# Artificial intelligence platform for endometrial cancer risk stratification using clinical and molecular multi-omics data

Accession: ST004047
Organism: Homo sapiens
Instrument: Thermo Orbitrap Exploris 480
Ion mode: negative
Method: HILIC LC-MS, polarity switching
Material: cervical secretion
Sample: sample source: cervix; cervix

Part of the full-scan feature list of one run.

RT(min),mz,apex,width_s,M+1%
3.25,87.009,2.2e6,29,-
3.25,129.019,1.9e6,12,-
3.25,281.249,1.6e6,63,24
3.25,263.140,1.2e6,8,13
3.25,180.028,9.4e5,31,-
3.25,285.990,8.0e5,41,-
3.25,203.033,5.7e5,9,-
3.25,196.999,5.1e5,7,-
3.25,530.289,4.6e5,4,-
3.25,253.093,3.2e5,9,-
3.25,111.009,2.3e5,31,-
3.25,546.318,2.1e5,16,-
3.25,96.970,2.0e5,35,-
3.25,78.959,1.9e5,44,-
3.25,1006.695,1.8e5,5,-
3.25,409.185,1.8e5,26,-
3.25,275.104,1.7e5,9,-
3.25,143.033,1.7e5,9,-
3.25,133.051,1.7e5,20,-
3.25,116.072,1.6e5,48,-
3.25,241.007,1.4e5,4,-
3.25,156.981,1.3e5,9,-
3.25,94.030,1.3e5,9,-
3.25,170.057,1.2e5,5,-
3.25,138.019,1.2e5,9,-
3.25,284.125,1.2e5,7,-
3.25,276.030,1.2e5,3,-
3.27,119.017,8.6e5,37,-
3.27,337.236,6.8e5,35,-
3.27,99.009,6.0e5,23,-
3.27,263.054,4.4e5,8,-
3.27,205.029,3.6e5,45,-
3.27,588.292,3.3e5,3,-
3.27,258.056,2.5e5,22,-
3.27,263.032,2.3e5,6,-
3.27,351.218,2.1e5,16,-
3.27,203.011,1.8e5,6,-
3.27,164.039,1.6e5,4,-
3.27,193.072,1.6e5,5,-
3.27,212.104,1.4e5,14,-
3.28,115.004,1.4e6,14,-
3.28,131.010,6.4e5,7,-
3.28,238.988,2.7e5,6,-
3.28,165.056,1.8e5,9,-
3.28,157.062,1.7e5,22,-
3.28,180.078,1.7e5,35,-
3.28,219.007,1.7e5,7,-
3.28,327.201,1.6e5,25,-
3.28,215.988,1.5e5,5,-
3.28,127.015,1.4e5,11,-
3.28,877.544,1.2e5,8,-
3.29,504.274,2.1e6,5,26
3.29,85.030,5.1e5,27,-
3.29,100.041,2.5e5,22,-
3.29,605.167,2.1e5,4,-
3.29,188.969,2.0e5,5,-
3.29,191.020,2.0e5,21,-
3.29,224.166,1.7e5,37,-
3.29,203.050,1.6e5,3,-
3.30,164.058,1.1e6,9,-
3.30,280.237,9.1e5,64,-
3.30,316.167,2.7e5,15,-
3.30,586.277,2.2e5,4,-
3.30,562.233,1.7e5,3,-
3.30,236.073,1.4e5,6,-
3.30,301.130,1.4e5,6,-
3.30,229.003,1.3e5,4,-
3.31,232.925,3.6e5,28,-
3.31,494.242,1.9e5,5,-
3.31,449.255,1.6e5,5,-
3.31,570.285,1.4e5,13,-
3.31,386.212,1.3e5,8,-
3.31,307.067,1.3e5,5,-
3.32,254.623,5.9e5,6,37
3.32,221.067,4.7e5,33,-
3.32,212.129,4.0e5,9,-
3.32,510.254,2.8e5,6,-
3.32,175.001,1.3e5,3,-
3.33,158.082,1.5e6,9,9
3.33,235.070,1.3e6,7,-
3.33,153.067,1.2e6,7,-
3.33,685.529,9.0e5,3,37
3.33,759.566,7.2e5,3,51
3.33,737.538,6.8e5,4,40
3.33,117.019,6.7e5,13,-
3.33,843.586,6.4e5,3,49
3.33,274.081,4.6e5,5,-
3.33,211.026,4.0e5,7,-
3.33,238.045,3.2e5,7,-
3.33,211.109,3.2e5,56,-
3.33,259.013,2.8e5,9,-
3.33,96.009,2.5e5,49,-
3.33,747.566,2.1e5,3,-
3.33,76.395,2.1e5,3,-
3.33,213.023,1.7e5,5,-
3.33,201.088,1.6e5,9,-
3.33,325.175,1.5e5,9,-
3.33,240.086,1.3e5,8,-
3.33,251.044,1.2e5,5,-
3.33,211.000,1.2e5,7,-
